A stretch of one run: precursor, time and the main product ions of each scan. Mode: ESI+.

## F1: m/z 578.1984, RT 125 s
130.0651 [4.6]
138.0550 [3.3]
140.0706 [8.2]
145.0760 [3.6]
150.0550 [4.5]
157.0762 [29.7]
158.0798 [3.5]
203.0815 [100.0]
204.0850 [13.9]
214.0711 [7.5]
325.1181 [11.8]
342.1451 [26.2]
343.1481 [6.2]
578.1973 [4.6]

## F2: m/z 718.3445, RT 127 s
98.0974 [4.8]
119.0506 [3.9]
155.1181 [9.1]
214.1944 [3.6]
229.2025 [6.6]
251.0704 [5.6]
265.0856 [13.1]
266.0931 [3.9]
464.2634 [5.2]
465.2650 [3.3]
493.1797 [3.4]
493.2811 [100.0]
494.2843 [37.3]
495.2984 [5.0]

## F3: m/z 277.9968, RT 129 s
84.9598 [100.0]
86.0965 [17.1]
102.9703 [21.7]
120.9809 [10.3]
147.0803 [2.6]
192.0636 [3.3]
220.0580 [4.2]
228.0184 [3.0]
240.0181 [3.8]
248.0527 [8.0]
258.0285 [2.4]
277.9968 [4.6]

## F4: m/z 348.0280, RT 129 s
151.9793 [16.1]
164.0342 [10.1]
181.9899 [31.1]
209.9848 [100.0]
210.9874 [11.1]
212.0011 [14.2]
212.9851 [12.0]
221.9849 [18.6]
237.9796 [20.9]
239.9958 [35.2]
255.9901 [37.5]
265.9742 [36.7]
307.0005 [21.4]
325.0109 [10.9]

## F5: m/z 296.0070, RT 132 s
84.9598 [100.0]
102.9703 [19.6]
120.9808 [9.9]
135.0441 [13.5]
198.0370 [4.6]
200.0299 [19.9]
204.9334 [6.6]
232.9282 [27.0]
241.0051 [5.2]
250.9428 [15.6]
256.0194 [49.4]
274.0299 [9.7]
277.9968 [10.7]
296.0073 [25.0]

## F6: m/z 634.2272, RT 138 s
93.0336 [11.0]
106.0414 [6.1]
121.0648 [13.2]
125.0598 [6.0]
149.0599 [36.3]
150.0654 [3.4]
153.0912 [11.7]
177.0547 [31.0]
178.0581 [3.7]
181.0860 [28.2]
198.0526 [9.7]
209.0810 [100.0]
210.0847 [14.7]
216.0635 [26.9]

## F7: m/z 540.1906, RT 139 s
93.0335 [12.7]
106.0413 [8.2]
121.0648 [15.6]
125.0598 [6.8]
149.0598 [41.4]
150.0632 [3.7]
153.0910 [14.9]
177.0547 [35.0]
178.0582 [4.0]
181.0859 [28.7]
182.0895 [4.0]
209.0809 [100.0]
210.0843 [13.3]
223.0426 [6.3]

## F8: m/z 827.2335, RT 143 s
97.0260 [14.6]
113.0209 [20.4]
127.0366 [17.9]
141.0522 [14.3]
157.0472 [17.0]
169.0471 [25.6]
185.0420 [38.2]
230.0424 [14.2]
231.0476 [30.2]
246.0371 [29.2]
379.0875 [37.2]
409.0980 [100.0]
410.1028 [29.8]
440.1161 [25.6]

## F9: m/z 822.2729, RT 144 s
137.0480 [3.1]
153.0564 [4.8]
166.0500 [40.1]
181.0370 [10.2]
194.0449 [9.7]
196.0605 [100.0]
197.0642 [12.0]
224.0555 [38.7]
225.0615 [11.5]
226.0718 [9.7]
256.0814 [25.6]
379.0947 [7.7]
435.1349 [5.8]
447.3549 [5.3]

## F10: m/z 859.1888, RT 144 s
84.9598 [43.2]
98.9762 [23.1]
116.9872 [18.7]
143.0038 [18.6]
161.0145 [20.1]
162.9937 [19.8]
219.0179 [100.0]
237.0283 [97.0]
247.0125 [83.5]
265.0230 [68.4]
268.0164 [22.2]
294.0327 [26.7]
304.0126 [31.8]
441.0597 [49.5]

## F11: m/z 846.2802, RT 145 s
96.0187 [7.1]
113.0222 [15.9]
127.0383 [3.4]
157.0489 [5.8]
169.0482 [11.1]
185.0422 [32.2]
186.0523 [4.8]
205.0885 [3.9]
231.0476 [31.5]
379.0880 [100.0]
380.0981 [19.4]
410.1135 [11.9]
502.2113 [12.7]
720.6860 [3.3]

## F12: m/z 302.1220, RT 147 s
131.0509 [12.5]
145.0302 [9.8]
154.0524 [10.9]
161.0615 [8.4]
168.1044 [23.6]
177.0573 [13.1]
182.1178 [58.0]
210.1126 [52.3]
211.1181 [9.7]
224.0958 [14.9]
228.0811 [20.8]
238.1076 [100.0]
239.1139 [12.7]
270.0909 [13.6]

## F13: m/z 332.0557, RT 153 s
84.9598 [100.0]
102.9703 [15.1]
120.9808 [4.7]
166.0501 [2.1]
240.0180 [8.5]
250.0015 [6.3]
258.0285 [6.7]
268.0127 [93.1]
269.0158 [12.4]
286.0231 [39.0]
287.0267 [4.4]
291.0287 [2.3]

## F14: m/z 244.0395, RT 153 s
86.0972 [2.1]
152.0038 [3.1]
161.9882 [2.4]
170.0150 [2.6]
179.9968 [25.1]
181.0025 [2.4]
197.9820 [3.0]
198.0074 [100.0]
199.0111 [8.1]
216.0180 [15.9]
221.0240 [4.2]

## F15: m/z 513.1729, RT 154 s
86.0970 [6.0]
102.8999 [3.5]
105.0341 [4.3]
107.0501 [5.8]
109.0296 [3.3]
109.9630 [2.9]
140.0695 [6.2]
178.0511 [5.7]
185.0449 [3.5]
197.0202 [6.8]
210.0455 [4.2]
217.9585 [3.8]
310.0941 [4.0]
513.1732 [100.0]

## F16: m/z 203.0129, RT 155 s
84.9600 [5.7]
116.9671 [2.1]
118.0232 [6.9]
127.0285 [17.1]
132.0221 [3.1]
139.9821 [21.3]
141.0259 [50.6]
147.0461 [3.1]
150.0313 [100.0]
159.0370 [6.1]
162.0094 [3.5]
163.0013 [3.2]
179.9990 [2.4]
198.0102 [5.3]

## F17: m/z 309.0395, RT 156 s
84.9598 [100.0]
102.9703 [17.2]
107.0491 [53.6]
123.1183 [9.5]
175.0780 [27.7]
203.0379 [10.5]
212.0408 [14.8]
221.0964 [29.2]
240.0214 [10.6]
249.0915 [17.1]
268.0125 [84.0]
281.1172 [14.1]
286.0226 [41.9]
287.0311 [8.9]

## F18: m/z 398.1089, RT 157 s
97.0286 [4.1]
113.0234 [3.2]
141.0184 [2.9]
143.0338 [3.2]
145.0286 [13.5]
169.0133 [3.4]
177.0548 [100.0]
178.0583 [12.1]
195.0653 [55.1]
196.0688 [6.5]

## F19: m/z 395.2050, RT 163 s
102.0925 [8.0]
103.0402 [7.5]
120.0808 [100.0]
177.0554 [8.3]
185.0305 [6.2]
185.0451 [30.4]
217.0872 [8.5]
223.1110 [28.6]
233.1172 [8.8]
308.2319 [6.4]
323.0757 [6.3]

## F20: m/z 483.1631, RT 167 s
127.0397 [4.2]
140.0695 [10.6]
199.0201 [2.7]
202.1101 [3.4]
206.8155 [2.8]
336.7820 [2.8]
483.1621 [100.0]

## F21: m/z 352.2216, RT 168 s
117.0910 [36.0]
123.0434 [4.4]
124.0879 [4.7]
148.0880 [6.6]
175.1352 [13.8]
181.0863 [5.5]
230.1400 [36.2]
309.2264 [26.2]
352.2205 [100.0]

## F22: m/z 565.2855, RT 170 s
166.0523 [4.3]
331.1734 [2.2]
331.2087 [46.2]
332.2125 [8.1]
403.1813 [4.4]
403.2304 [100.0]
404.2342 [22.8]
493.2663 [2.4]
565.2832 [39.4]

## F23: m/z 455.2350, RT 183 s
104.0536 [3.8]
112.9107 [3.2]
120.0808 [100.0]
121.0849 [4.6]
145.0303 [18.8]
162.0562 [5.8]
177.0548 [74.8]
178.0600 [4.1]
202.1103 [3.1]
237.1234 [37.8]
248.0947 [4.4]
301.2725 [3.2]
413.2713 [4.8]
437.1783 [3.4]

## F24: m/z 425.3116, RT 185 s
86.0972 [18.6]
90.9773 [33.6]
117.0847 [14.5]
117.0922 [100.0]
120.0821 [74.9]
138.8599 [18.2]
169.0755 [16.6]
220.9366 [26.6]
232.9320 [99.8]
250.9427 [95.9]
380.9020 [18.3]
387.8931 [16.5]

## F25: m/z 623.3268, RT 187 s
318.6707 [2.6]
389.2511 [66.5]
390.2556 [16.0]
461.2720 [100.0]
462.2750 [32.4]
463.2878 [2.4]
551.3033 [31.7]
552.3137 [4.1]
623.3253 [94.4]

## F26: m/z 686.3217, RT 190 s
119.0490 [29.0]
120.0583 [18.1]
155.1179 [42.0]
209.0811 [25.3]
239.1902 [19.0]
257.2017 [15.8]
265.0856 [100.0]
266.0941 [21.1]
419.2050 [15.6]
493.2796 [35.7]
503.2640 [54.7]
504.2755 [20.4]
521.2764 [56.4]
522.2762 [28.7]

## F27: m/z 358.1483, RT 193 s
80.9482 [4.5]
115.0397 [3.2]
155.0332 [12.9]
206.9318 [6.8]
211.0605 [18.8]
212.0658 [4.1]
224.9411 [9.4]
237.8962 [3.5]
255.0833 [58.0]
256.0893 [4.7]
311.1457 [100.0]
312.1490 [24.4]
313.1256 [4.0]
358.1486 [23.4]

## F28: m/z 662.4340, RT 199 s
85.0293 [2.8]
99.0815 [3.9]
101.0972 [3.6]
115.0756 [9.1]
117.0911 [100.0]
118.0959 [6.7]
175.1330 [45.3]
176.1364 [6.7]
233.1751 [14.0]
251.1897 [4.4]
291.2212 [4.2]
447.3469 [8.9]
483.3533 [12.9]
484.3576 [4.9]

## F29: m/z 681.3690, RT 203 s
113.1554 [3.1]
334.2065 [3.0]
447.2925 [38.5]
448.3033 [13.0]
519.3147 [52.0]
520.3261 [17.5]
609.3459 [38.7]
610.3604 [13.6]
681.3671 [100.0]

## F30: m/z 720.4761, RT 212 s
99.0811 [2.3]
101.0969 [2.1]
115.0755 [8.8]
117.0911 [100.0]
118.0956 [5.6]
140.0692 [2.3]
175.1329 [43.5]
176.1387 [5.2]
233.1751 [15.2]
291.2209 [5.0]
309.2293 [2.1]
447.3467 [7.3]
541.4051 [4.7]

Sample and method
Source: Zea mays
Acquired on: Q-Exactive
Preparation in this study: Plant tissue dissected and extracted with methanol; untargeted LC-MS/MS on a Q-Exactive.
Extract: methanol
Material: corn plant tissue
Treatment: untreated control
Project: Corn-Bacillus Interaction V
